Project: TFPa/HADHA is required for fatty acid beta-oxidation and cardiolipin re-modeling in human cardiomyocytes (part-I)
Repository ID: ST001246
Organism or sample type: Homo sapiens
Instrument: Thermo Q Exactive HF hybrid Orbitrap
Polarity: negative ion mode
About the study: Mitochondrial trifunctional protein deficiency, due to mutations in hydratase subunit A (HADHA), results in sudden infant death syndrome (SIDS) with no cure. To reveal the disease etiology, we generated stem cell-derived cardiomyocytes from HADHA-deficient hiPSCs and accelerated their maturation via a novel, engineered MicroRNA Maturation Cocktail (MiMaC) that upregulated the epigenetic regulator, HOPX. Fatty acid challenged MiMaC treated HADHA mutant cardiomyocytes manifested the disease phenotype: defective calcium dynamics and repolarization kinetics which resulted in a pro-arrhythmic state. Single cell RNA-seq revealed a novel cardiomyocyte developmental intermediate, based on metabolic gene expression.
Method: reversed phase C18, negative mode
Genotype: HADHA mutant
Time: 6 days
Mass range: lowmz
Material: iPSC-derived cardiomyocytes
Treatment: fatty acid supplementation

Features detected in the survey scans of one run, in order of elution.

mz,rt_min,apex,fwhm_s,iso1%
304.2489,5.41,1.7e5,7,-
208.3531,5.41,1.5e5,9,-
282.2519,5.42,1.6e5,2,-
115.0752,5.42,1.3e5,4,-
839.5640,5.42,2.7e5,3,-
187.3834,5.42,1.5e5,4,-
900.5959,5.43,1.8e5,6,70
816.5582,5.43,1.6e5,5,-
211.2266,5.44,2.5e5,5,-
212.9274,5.44,2.4e5,3,-
360.1482,5.44,1.2e5,7,-
690.5085,5.45,1.0e6,4,43
854.5924,5.45,9.4e5,4,57
762.5453,5.45,2.5e5,4,63
191.6353,5.45,1.2e5,7,-
212.0199,5.46,8.2e5,3,7
208.3508,5.47,1.5e5,17,-
212.1280,5.48,6.7e5,4,-
212.0967,5.48,1.5e5,9,-
212.0165,5.49,7.6e5,4,-
621.5210,5.49,5.3e5,3,26
211.1521,5.49,1.6e5,5,-
628.5168,5.49,1.3e5,2,-
894.6244,5.50,5.1e5,3,57
149.1315,5.50,2.6e5,3,-
114.9350,5.50,2.2e5,10,-
107.0238,5.50,1.7e5,4,-
770.5702,5.50,1.5e5,2,-
807.5939,5.50,1.4e5,2,-
171.1381,5.50,1.4e5,14,-
149.1352,5.50,1.4e5,3,-
820.5634,5.50,1.4e5,3,73
145.6276,5.50,1.3e5,2,-
155.0703,5.50,1.2e5,2,-
578.4172,5.50,1.2e5,2,-
696.4881,5.50,5.3e5,3,53
791.6293,5.50,2.5e5,3,37
814.5608,5.50,1.7e5,5,-
880.6092,5.50,1.6e5,4,-
912.5963,5.50,1.5e5,2,59
563.3996,5.50,1.4e5,2,-
130.0399,5.51,3.3e5,9,-
116.0242,5.51,1.8e5,5,-
212.0556,5.52,2.3e5,13,-
926.6120,5.52,1.4e5,6,-
179.1311,5.53,1.4e5,4,-
786.6108,5.53,1.3e5,4,-
826.5985,5.54,2.9e5,5,73
211.2280,5.54,2.0e5,3,-
212.9257,5.54,1.8e5,11,-
798.5280,5.54,1.6e5,2,-
253.2171,5.54,1.3e5,7,-
166.0397,5.54,1.7e5,3,-
215.8957,5.54,1.2e5,6,-
208.3539,5.55,1.2e5,5,-
737.5331,5.56,7.2e5,4,22
223.0278,5.56,4.0e5,3,-
901.6195,5.56,3.0e5,3,70
762.5431,5.56,2.9e5,4,44
577.4149,5.56,2.3e5,14,-
856.6073,5.56,2.2e5,7,63
849.5469,5.56,1.7e5,5,-
297.2437,5.56,1.7e5,2,-
149.0085,5.56,1.5e5,2,-
297.0470,5.56,1.5e5,3,-
241.0562,5.56,1.3e5,2,-
240.0588,5.56,1.3e5,3,-
853.6168,5.56,1.3e5,5,-
672.4160,5.56,1.2e5,3,-
212.0146,5.57,4.6e5,3,-
279.2329,5.57,1.6e5,10,-
304.2455,5.57,1.5e5,3,-
256.0830,5.57,1.2e5,3,-
562.5207,5.58,1.5e5,3,-
625.5167,5.59,5.8e5,3,40
866.4657,5.59,4.8e5,4,63
191.6349,5.59,4.1e5,5,-
139.0059,5.59,2.8e5,11,-
598.4971,5.59,2.7e5,4,-
191.6405,5.59,2.1e5,5,-
393.2841,5.59,2.1e5,3,-
156.9800,5.59,2.0e5,9,-
191.8857,5.59,1.9e5,5,-
134.8935,5.60,1.1e6,5,-
394.2631,5.60,2.7e5,6,-
311.1688,5.60,1.6e5,6,-
722.5063,5.60,1.5e5,2,70
339.1998,5.60,1.4e5,2,-
212.0189,5.60,8.7e5,9,-
842.5914,5.60,4.6e5,9,51
101.9325,5.60,3.6e5,10,-
136.8905,5.60,3.3e5,6,-
848.5437,5.60,3.0e5,5,-
325.1841,5.60,2.6e5,8,-
852.6135,5.60,2.5e5,8,-
434.3384,5.60,2.0e5,7,-
619.4621,5.60,1.8e5,9,-
107.0238,5.60,1.7e5,18,-
185.6350,5.60,1.7e5,4,-
834.5284,5.60,1.7e5,5,30
122.0347,5.60,1.6e5,9,-
341.1277,5.60,1.5e5,4,-
135.8936,5.60,1.5e5,4,-
369.2410,5.60,1.2e5,6,-
212.0968,5.60,1.2e5,4,-
776.5828,5.61,1.0e6,4,54
762.5704,5.61,3.2e5,3,53
298.1300,5.61,3.2e5,15,-
842.4656,5.61,2.2e5,4,56
379.2692,5.61,1.3e5,3,-
393.2953,5.62,1.9e5,10,-
146.0237,5.62,1.5e5,3,-
212.0590,5.63,4.0e5,54,-
780.5565,5.63,1.4e5,4,53
824.5438,5.64,2.3e5,4,54
810.5280,5.64,2.0e5,3,-
806.5913,5.64,1.2e5,3,-
112.9844,5.64,1.4e5,7,-
212.0998,5.64,1.2e5,2,-
212.0510,5.65,1.2e5,7,-
212.0157,5.66,7.3e5,3,12
135.0347,5.67,1.7e5,15,-
788.5830,5.68,8.7e5,4,41
833.5526,5.68,1.5e5,3,-
764.5822,5.68,7.5e5,4,37
132.0192,5.68,4.8e5,55,-
116.9273,5.68,3.3e5,10,-
850.4712,5.68,2.5e5,2,61
136.8905,5.68,2.2e5,3,-
187.6362,5.68,2.1e5,7,-
636.5323,5.68,1.9e5,4,-
279.2330,5.68,1.8e5,2,-
145.6325,5.68,1.7e5,4,-
693.5097,5.68,1.6e5,3,-
627.5325,5.68,1.2e5,3,-
148.8854,5.69,5.1e5,4,-
145.3815,5.69,3.7e5,4,-
620.5375,5.69,3.0e5,5,-
148.8892,5.69,2.8e5,4,-
149.1363,5.69,2.0e5,4,-
145.3852,5.69,1.9e5,4,-
806.5325,5.69,1.8e5,2,-
824.4562,5.69,1.7e5,2,-
595.2828,5.69,1.5e5,3,-
637.5367,5.69,1.5e5,3,-
121.0283,5.69,1.5e5,6,-
187.6413,5.69,1.3e5,7,-
852.6133,5.70,5.2e5,5,64
838.5988,5.71,1.6e5,4,82
599.5471,5.71,1.4e5,4,-
585.5311,5.71,1.3e5,3,-
832.6082,5.72,4.4e5,4,46
780.6045,5.72,2.5e5,4,-
114.9350,5.72,2.0e5,15,-
754.5429,5.72,1.6e5,2,36
931.9190,5.72,1.3e5,2,-
856.6082,5.73,8.6e5,5,56
828.6138,5.73,6.8e5,7,59
212.0217,5.73,3.9e5,6,-
212.0933,5.73,2.4e5,19,-
441.3948,5.73,1.7e5,3,-
148.0506,5.73,1.6e5,7,-
818.5330,5.73,1.5e5,5,-
814.5987,5.75,2.7e5,5,48
211.2290,5.75,2.2e5,5,-
212.9250,5.75,2.0e5,5,-
778.5642,5.75,4.3e5,4,13
493.3595,5.75,2.1e5,8,-
131.0351,5.75,1.2e5,6,-
492.3622,5.76,9.1e5,55,-
304.2424,5.77,1.2e5,8,-
112.9844,5.78,1.5e5,8,-
780.5669,5.78,1.2e5,3,-
212.0522,5.79,1.2e5,3,-
145.0508,5.80,1.6e5,11,-
872.5974,5.80,1.3e5,2,-
896.6403,5.80,4.6e5,5,65
854.6287,5.80,3.8e5,4,58
120.0555,5.80,3.7e5,39,-
134.0348,5.80,2.1e5,25,-
882.6243,5.80,2.1e5,4,43
272.0961,5.80,1.6e5,5,-
840.6150,5.81,1.5e5,3,45
782.5330,5.82,3.4e5,4,55
768.5183,5.82,2.5e5,4,49
198.0587,5.82,1.7e5,8,-
379.2795,5.82,1.1e5,2,-
212.0177,5.82,7.8e5,6,-
817.6174,5.82,1.2e5,1,-
584.5262,5.83,5.5e5,4,41
792.5555,5.83,4.6e5,5,46
800.4549,5.83,4.1e5,3,52
830.6291,5.83,3.1e5,5,72
152.6353,5.83,2.8e5,4,-
175.1322,5.83,2.7e5,4,-
149.1315,5.83,2.7e5,4,-
635.5370,5.83,2.5e5,4,65
730.5404,5.83,1.8e5,5,28
690.5360,5.83,1.7e5,2,-
149.1352,5.83,1.6e5,3,-
601.5169,5.83,1.6e5,3,-
116.9196,5.83,1.5e5,4,-
651.5328,5.83,1.5e5,2,-
152.6392,5.83,1.5e5,3,-
708.5082,5.83,1.5e5,2,-
175.1369,5.83,1.4e5,4,-
574.4982,5.83,1.4e5,2,-
175.3833,5.83,1.3e5,4,-
269.2123,5.83,1.3e5,4,-
101.9325,5.84,4.2e5,10,-
212.0145,5.85,3.9e5,4,-
269.0884,5.85,3.5e5,20,-
134.8935,5.85,1.0e6,6,-
770.5624,5.85,5.4e5,5,24
116.9273,5.85,5.2e5,9,-
394.2629,5.85,4.3e5,6,-
832.5493,5.85,4.2e5,6,51
325.1842,5.85,3.2e5,6,-
156.9800,5.85,2.5e5,10,-
160.9729,5.85,1.3e5,5,-
212.0478,5.86,1.1e5,9,-
212.0195,5.87,8.0e5,8,-
115.9195,5.88,9.5e5,9,-
850.4707,5.88,8.0e5,4,52
187.6362,5.88,5.8e5,5,-
159.9746,5.88,5.5e5,10,-
136.8905,5.88,3.4e5,5,-
187.6416,5.88,3.0e5,5,-
187.8871,5.88,2.8e5,5,-
241.2170,5.88,2.5e5,2,-
676.5286,5.88,2.3e5,4,-
818.5330,5.88,2.1e5,5,-
750.9339,5.88,1.6e5,3,-
187.8923,5.88,1.6e5,3,-
750.1761,5.88,1.6e5,3,-
339.2000,5.88,1.5e5,4,-
395.2657,5.88,1.2e5,3,-
311.1688,5.88,1.6e5,5,-
114.9350,5.88,1.6e5,2,-
135.8937,5.88,1.3e5,4,-
738.5457,5.89,3.1e5,7,68
813.5425,5.89,1.8e5,4,-
764.5606,5.89,1.8e5,4,-
159.9780,5.89,1.4e5,7,-
826.4714,5.90,1.6e5,3,60
181.6365,5.90,1.1e5,5,-
896.6397,5.92,2.9e5,5,59
212.0966,5.92,1.6e5,12,-
808.5485,5.92,1.5e5,4,65
473.2828,5.92,1.3e5,7,-
338.1975,5.92,1.2e5,3,-
803.6298,5.92,6.9e5,4,52
856.6082,5.92,6.7e5,4,52
703.5481,5.92,5.1e5,5,19
843.6607,5.92,4.3e5,4,45
612.5323,5.92,3.0e5,5,-
208.3496,5.92,1.4e5,5,-
882.6244,5.92,1.4e5,3,-
256.0829,5.92,1.3e5,8,-
171.0665,5.92,1.3e5,7,-
215.9005,5.92,1.2e5,4,-
121.0395,5.93,1.9e5,27,-
114.9350,5.93,1.9e5,3,-
122.0348,5.93,1.9e5,21,-
212.0157,5.94,7.2e5,6,-
212.1288,5.94,7.0e5,5,12
118.0398,5.94,4.2e5,32,-
211.2289,5.94,2.3e5,2,-
829.6454,5.94,1.3e5,4,-
136.0505,5.94,1.2e5,2,-
796.5775,5.96,3.6e5,10,32
585.5136,5.96,2.6e5,4,-
709.5199,5.96,1.9e5,5,-
331.2675,5.96,1.9e5,6,-
123.0552,5.96,1.2e5,16,-
367.2440,5.96,3.6e5,11,22
888.5961,5.96,2.1e5,3,55
823.5815,5.96,1.4e5,2,-
902.6121,5.96,1.2e5,2,-
855.6647,5.98,2.5e5,5,57
869.6764,5.99,8.6e5,4,52
778.5749,5.99,5.4e5,4,49
114.9350,5.99,2.5e5,2,-
840.6150,5.99,1.2e5,3,-
212.0590,5.99,4.3e5,81,-
914.6115,5.99,2.3e5,5,-
369.1590,5.99,1.1e5,9,-
738.5453,6.00,3.6e5,4,-
854.6297,6.00,2.6e5,5,-
822.5798,6.00,1.9e5,5,-
928.6279,6.00,1.7e5,5,-
156.0557,6.00,1.5e5,7,-
403.3064,6.00,1.5e5,4,-
383.1746,6.01,1.8e5,23,-
577.4150,6.02,2.1e5,8,-
764.5615,6.02,2.1e5,9,-
286.1116,6.02,1.9e5,34,-
739.5494,6.02,1.4e5,4,-
465.3268,6.02,1.4e5,5,-
146.0237,6.02,1.4e5,11,-
606.5474,6.02,1.3e5,3,-
772.5872,6.02,1.2e5,4,37
192.1389,6.03,2.6e5,4,-
135.0348,6.03,1.7e5,13,-
192.1444,6.03,1.4e5,4,-
578.4172,6.03,1.3e5,3,-
192.3899,6.03,1.2e5,3,-
915.6152,6.03,1.1e5,6,-
215.8996,6.04,1.5e5,5,-
868.4820,6.04,1.5e5,3,35
212.0522,6.04,1.5e5,5,-
208.3500,6.04,1.4e5,5,-
549.5369,6.04,1.2e5,4,-
599.4901,6.04,1.2e5,3,-
612.5327,6.05,4.6e5,3,38
709.5208,6.05,2.7e5,4,61
585.5135,6.05,2.6e5,5,38
114.9350,6.05,2.0e5,4,-
420.3230,6.05,1.6e5,14,-
835.6189,6.05,1.4e5,5,-
211.2284,6.06,2.5e5,3,-
212.9257,6.06,2.2e5,5,-
215.8971,6.06,1.7e5,7,-
165.0400,6.06,8.1e5,4,-
313.0785,6.06,4.6e5,5,-
851.5618,6.06,1.5e5,3,-
160.0506,6.06,1.2e5,3,-
212.1312,6.07,9.1e5,17,-
208.3525,6.07,1.7e5,14,-
304.2420,6.07,1.2e5,3,-
241.0562,6.08,1.3e5,3,-
223.0278,6.09,3.6e5,4,-
850.5597,6.09,2.3e5,6,-
142.0400,6.09,2.1e5,44,-
836.5438,6.09,1.6e5,6,-
166.0397,6.09,1.3e5,4,-
872.6402,6.09,9.9e5,6,62
675.5212,6.09,9.7e5,4,41
661.5059,6.09,4.8e5,4,53
858.6234,6.09,4.3e5,4,56
450.3152,6.09,3.9e5,54,-
417.3222,6.09,1.5e5,18,-
171.1017,6.09,1.4e5,3,-
303.2331,6.09,1.2e5,5,-
563.3992,6.09,1.2e5,3,-
776.5606,6.10,4.6e5,4,43
800.5434,6.10,3.0e5,3,51
331.2675,6.10,1.4e5,4,-
137.0345,6.10,1.1e5,2,-
212.0838,6.11,1.0e6,7,-
114.9350,6.11,2.2e5,5,-
786.5291,6.11,1.5e5,3,-
842.6295,6.11,1.2e5,4,-
146.9649,6.12,2.0e5,3,-
112.9844,6.12,1.7e5,6,-
102.9307,6.12,1.3e5,3,-
212.1326,6.12,7.5e5,4,-
856.6445,6.12,3.3e5,4,44
115.9195,6.13,7.4e5,6,-
568.5315,6.13,1.5e5,5,-
582.5476,6.13,1.2e5,4,-
134.8935,6.14,6.9e5,6,-
136.8905,6.14,2.1e5,5,-
820.5486,6.14,1.9e5,3,-
211.2300,6.14,1.6e5,5,-
160.9729,6.14,1.4e5,4,-
166.0320,6.14,1.2e5,7,-
701.5371,6.15,7.9e5,5,48
687.5212,6.15,6.6e5,4,48
826.5592,6.15,4.3e5,7,-
755.5704,6.15,4.1e5,5,-
834.5652,6.15,3.4e5,5,48
714.5447,6.15,3.2e5,5,49
152.6355,6.15,1.8e5,4,-
611.4885,6.15,1.4e5,4,-
853.4901,6.15,1.4e5,2,-
465.3270,6.15,1.4e5,3,-
649.5535,6.15,1.4e5,4,-
294.1795,6.15,1.4e5,8,-
369.1591,6.15,1.2e5,6,-
156.1393,6.16,1.8e5,4,-
117.0446,6.16,1.4e5,25,-
812.5447,6.16,3.1e5,7,42
852.4862,6.16,1.6e5,4,-
255.0725,6.16,1.5e5,8,-
704.5511,6.16,1.4e5,3,34
105.0445,6.16,1.2e5,3,-
186.1388,6.17,2.4e5,5,-
434.3384,6.17,1.9e5,5,-
188.1401,6.17,1.9e5,5,-
208.3498,6.17,1.4e5,5,-
215.8998,6.17,1.3e5,5,-
827.5629,6.18,2.5e5,8,-
625.5052,6.18,2.3e5,8,-
325.1842,6.18,1.9e5,17,-
186.1440,6.18,1.4e5,4,-
304.2451,6.18,1.4e5,7,-
844.4806,6.18,1.4e5,5,-
605.4468,6.18,1.2e5,5,-
272.0961,6.19,2.1e5,12,-
